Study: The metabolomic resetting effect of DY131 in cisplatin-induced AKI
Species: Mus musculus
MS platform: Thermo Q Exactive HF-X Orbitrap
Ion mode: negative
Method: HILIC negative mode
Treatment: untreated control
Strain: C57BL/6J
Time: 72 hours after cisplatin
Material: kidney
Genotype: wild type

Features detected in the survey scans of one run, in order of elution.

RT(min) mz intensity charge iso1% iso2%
2.45 714.506 1.4e5 - - -
2.45 210.043 6.4e4 - - -
2.45 364.052 2.4e4 - - -
2.45 476.278 2.2e4 - - -
2.46 605.405 1.0e5 - - -
2.46 716.522 5.7e4 - - -
2.46 323.022 4.1e4 - - -
2.46 253.217 2.4e4 - - -
2.48 213.016 6.7e4 - - -
2.48 468.859 6.5e4 - - -
2.48 97.040 6.5e4 - - -
2.48 142.050 5.9e4 - - -
2.49 182.012 1.4e5 - - -
2.49 718.538 4.9e4 - - -
2.51 358.241 2.9e4 - - -
2.54 156.990 1.4e5 - - -
2.54 139.937 7.5e4 - - -
2.54 207.050 7.1e4 - - -
2.54 156.000 7.0e4 - - -
2.54 285.055 6.6e4 - - -
2.54 178.043 6.2e4 - - -
2.54 254.015 5.6e4 - - -
2.54 253.031 5.1e4 - - -
2.54 215.013 4.8e4 - - -
2.55 267.108 2.2e5 1 15 -
2.55 88.003 2.0e5 - - -
2.55 202.071 1.5e5 - - -
2.55 226.996 9.6e4 - - -
2.55 262.057 6.9e4 - - -
2.55 755.486 6.2e4 - - -
2.55 276.036 4.8e4 - - -
2.55 258.025 3.3e4 - - -
2.57 71.013 1.8e5 - - -
2.57 257.077 1.5e5 - - -
2.57 251.078 1.3e5 - - -
2.57 122.023 8.5e4 - - -
2.57 248.080 8.0e4 - - -
2.57 169.016 7.3e4 - - -
2.57 214.108 3.7e4 - - -
2.58 154.025 1.9e5 - - -
